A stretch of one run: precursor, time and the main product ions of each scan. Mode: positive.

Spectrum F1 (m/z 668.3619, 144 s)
229.155 100
212.103 54
440.251 33
167.082 10
184.108 10
201.123 8
195.077 7
309.146 3
86.096 2

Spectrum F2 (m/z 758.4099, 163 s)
344.182 100
227.103 79
199.108 46
217.134 43
588.306 34
245.128 19
229.119 15
247.127 8
120.081 7
268.166 6
171.114 5
169.096 5
721.487 5
461.969 4
491.255 4
96.907 4
306.247 4

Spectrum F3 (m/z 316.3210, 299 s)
316.321 100
106.086 23
88.076 10
85.101 2
298.310 1

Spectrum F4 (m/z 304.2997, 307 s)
304.299 100
91.054 41
212.237 24

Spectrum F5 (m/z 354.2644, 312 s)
182.118 100
200.128 90
312.253 70
242.139 36
224.128 30
354.264 29
183.102 19
165.091 19
294.242 16
136.112 12
164.107 12
154.123 12
137.097 11
206.118 10
178.123 8
109.101 8
196.134 7
147.080 7
119.086 7
336.253 6
121.101 2

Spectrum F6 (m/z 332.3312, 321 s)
332.331 100
91.054 39
240.269 25

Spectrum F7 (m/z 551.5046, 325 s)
551.502 100
95.086 62
81.070 37
109.101 35
83.086 29
97.102 25
85.101 20
123.117 17
111.117 5
137.132 5
331.263 3
317.765 3
399.459 3
187.190 3
100.957 3
123.007 3
219.874 3
76.017 3
85.065 3

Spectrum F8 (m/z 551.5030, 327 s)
551.503 100
95.085 54
81.070 33
83.086 28
97.101 25
109.101 24
85.101 18
123.117 14
137.132 10
111.116 9
184.074 4
447.348 3
520.218 3
104.107 3
485.735 3
89.943 2

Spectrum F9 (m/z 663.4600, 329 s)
663.467 100
495.266 39
439.204 22
551.327 21
383.141 14
607.388 14
327.079 7
440.728 2
417.859 2
212.944 2
111.956 2
151.933 2

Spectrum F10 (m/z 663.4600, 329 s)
663.467 100
495.266 61
551.327 31
439.202 30
383.142 28
327.078 15
607.393 14
439.255 2
490.968 2
135.011 2

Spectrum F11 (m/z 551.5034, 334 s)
551.504 100
95.086 63
81.070 33
109.101 33
97.101 27
83.086 21
85.101 14
123.117 12
111.117 5
137.133 5
447.348 4
80.015 3
200.036 3

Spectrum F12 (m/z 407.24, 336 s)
407.239 100
281.172 49
295.115 33
139.039 5
85.979 3
235.094 3
157.049 3
88.949 2

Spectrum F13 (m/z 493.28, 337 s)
493.277 100
183.065 42
433.256 24
165.055 16
137.060 14
376.186 8
239.128 5
321.130 5
320.122 4
121.065 4
93.070 4
147.044 4
381.150 3
225.077 2
91.054 2
99.044 2
261.110 2
119.049 2
155.070 1
316.166 1
377.197 1
85.028 1
139.130 1
437.917 1
364.199 1
205.048 1
257.138 1
426.739 1

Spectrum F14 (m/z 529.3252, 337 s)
529.325 100
446.253 34
386.231 31
485.336 25
334.127 22
333.140 22
445.266 15
418.257 15
358.235 12
402.262 9
271.178 9
274.105 5
365.194 3
501.329 2

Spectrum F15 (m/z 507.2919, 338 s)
507.292 100
197.081 47
179.070 20
447.271 11
151.076 10
133.065 7
253.144 6
161.060 6
135.081 5
239.091 4
335.146 3
395.168 2
107.085 2
105.070 2
97.028 2
205.133 1
169.086 1
79.054 1
335.269 1

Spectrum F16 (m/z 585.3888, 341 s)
421.257 100
585.389 61
171.065 16
335.195 15
317.186 12
205.170 11
361.235 8
271.181 6
153.055 4
289.191 3
525.375 2
309.130 2
413.241 2
189.115 2

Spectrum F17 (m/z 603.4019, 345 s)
603.397 100
543.377 78
223.144 28
521.395 26
325.212 18
269.150 15
409.269 11
437.337 10
431.251 8
335.269 7
252.123 6
251.138 4
543.297 3
387.261 3
381.270 3
177.139 2
268.950 2
426.146 2
205.135 2
331.860 2
98.900 2

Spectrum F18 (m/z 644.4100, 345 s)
644.414 100
584.391 28
472.267 27
360.141 12
532.288 9
256.134 3
320.149 2
314.094 2
391.284 2
345.751 1
117.019 1
231.889 1
348.160 1
130.963 1

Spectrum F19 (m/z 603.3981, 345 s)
603.396 100
543.379 36
521.396 15
223.145 5
325.213 4
269.149 3
335.270 3
333.320 2
381.276 2
399.080 2

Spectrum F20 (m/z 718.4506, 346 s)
718.450 100
658.430 18
288.160 11
334.166 10
270.149 9
242.154 8
546.306 6
316.155 5
598.408 5
352.177 5
306.171 5
260.164 5
486.283 5
261.149 2
430.215 2
596.105 2
298.147 1
129.089 1
599.109 1
216.100 1
243.138 1
371.926 1

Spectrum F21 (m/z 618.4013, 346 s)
618.398 100
294.133 24
250.144 22
237.111 20
293.172 18
208.133 10
421.254 9
365.192 8
335.219 7
558.398 6
560.123 5
604.461 5
374.201 4
230.117 4
153.197 4
88.912 4

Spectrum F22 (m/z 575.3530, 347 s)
575.352 100
205.085 16
463.231 15
251.092 14
291.084 6
403.210 6
351.105 5
275.064 5
485.856 4
269.027 4
303.812 4
76.951 3
89.044 3

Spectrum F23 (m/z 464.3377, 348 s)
464.338 100
250.144 72
191.107 41
232.133 37
149.096 28
190.123 27
306.206 24
278.139 20
352.213 10
163.112 9
209.118 7
121.102 3
265.181 3
173.096 3
288.196 2
219.101 2
454.838 2
412.132 2

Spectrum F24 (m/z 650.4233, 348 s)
650.425 100
590.404 68
284.149 21
568.427 20
396.275 16
478.279 11
456.294 4
182.081 4
183.066 3
538.289 3
382.661 3
418.256 3
399.154 3
75.969 2

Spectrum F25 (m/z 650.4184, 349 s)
650.420 100
590.403 30
284.150 17
396.275 9
568.426 7
289.887 6
478.276 5
131.074 5
98.940 4
102.078 4

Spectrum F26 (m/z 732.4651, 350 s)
732.467 100
306.170 21
672.446 16
260.164 12
288.159 10
560.320 4
612.428 4
242.154 4
324.178 3
388.175 3
270.148 3
233.154 3
500.303 3
243.139 3
91.926 2
154.960 2
338.364 2
357.111 2
118.934 2

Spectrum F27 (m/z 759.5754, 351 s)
759.576 100
647.450 32
535.325 12
597.886 2
212.133 2
517.314 2
542.334 2

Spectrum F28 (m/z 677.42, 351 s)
677.424 100
617.403 28
505.277 25
393.155 5
233.081 5
297.097 5
449.215 4
565.296 3
527.147 3
279.086 3
376.029 3
432.287 3

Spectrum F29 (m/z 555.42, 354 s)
555.414 100
391.281 33
443.287 21
331.162 10
254.140 4
236.129 4
512.429 3
528.359 3
551.115 3
186.978 3
261.272 3
177.230 2
203.880 2
85.896 2

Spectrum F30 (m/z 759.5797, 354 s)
759.577 100
647.450 31
535.322 16
423.202 3
195.004 3
447.920 2
184.074 2
442.205 2
92.960 2
186.074 2
142.042 2

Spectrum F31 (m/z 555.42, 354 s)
555.414 100
443.288 28
391.283 22
331.162 15
374.683 4
403.947 3
139.024 3
211.245 3

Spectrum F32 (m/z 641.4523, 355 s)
477.319 100
641.451 49
335.197 22
171.065 21
317.187 15
205.170 15
153.055 8
365.193 7
271.181 6
417.299 3
189.115 3
305.172 3
469.301 2
125.061 2
289.193 2
273.957 2
388.245 2

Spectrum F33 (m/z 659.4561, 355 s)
659.454 100
599.440 49
269.150 24
223.144 16
353.208 15
577.457 12
465.332 12
381.276 9
487.317 8
443.323 6
139.123 5
241.156 4
335.270 3
292.154 3
333.144 3
228.139 3
293.158 3
331.199 2
357.253 1
417.273 1
274.145 1
252.125 1

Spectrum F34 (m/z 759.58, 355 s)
759.578 100
647.452 20
535.327 11
195.003 3
423.204 2
740.741 2
535.746 2
159.053 2

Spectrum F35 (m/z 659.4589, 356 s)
659.460 100
599.439 40
577.456 18
269.150 16
353.209 11
223.145 11
465.333 10
443.325 4
487.317 3
381.278 3
292.154 3
335.271 3
306.204 2
357.256 2
409.728 2
331.202 2
232.779 2
100.923 2
314.820 2

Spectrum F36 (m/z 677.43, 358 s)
677.425 100
617.401 22
279.085 12
297.096 12
261.076 8
207.102 7
237.077 6
235.097 6
189.091 5
505.278 5
233.081 3
205.086 3
565.295 3
219.067 3
561.341 3
251.092 3
217.087 2
215.070 2
187.076 2
159.082 2
134.161 2
86.096 1

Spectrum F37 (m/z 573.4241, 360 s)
573.425 100
247.106 17
461.298 17
331.236 6
359.232 5
395.736 4
157.934 4
191.180 3
199.980 3
294.718 3

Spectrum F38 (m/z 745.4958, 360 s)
745.499 100
685.473 38
277.155 22
663.491 18
249.160 18
379.223 16
295.166 8
491.349 8
407.292 5
628.721 5
178.154 4
77.935 4

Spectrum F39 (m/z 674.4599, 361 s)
674.460 100
294.133 31
335.219 30
421.257 17
391.281 15
312.143 9
477.321 5
276.125 3
89.877 3
190.001 3
248.130 3
266.141 3
635.172 3
347.661 3
164.107 3
306.124 3
84.898 2
91.881 2

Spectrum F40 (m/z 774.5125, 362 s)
774.512 100
288.160 24
714.493 21
260.164 15
270.150 14
334.164 13
242.153 13
602.362 12
306.169 11
654.472 11
542.344 10
352.175 8
316.155 8
430.218 7
261.148 4
298.145 3
243.138 3
662.380 3
486.289 2
244.171 2
252.140 2
370.242 2
683.737 2
214.160 2
216.100 2
465.718 2
101.940 2
372.860 2
161.057 2
91.999 2
141.074 2

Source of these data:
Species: Bacillus subtilis
Instrument: Q Exactive
Medium: LB
Title: Bacilus subtilis fungus interaction II
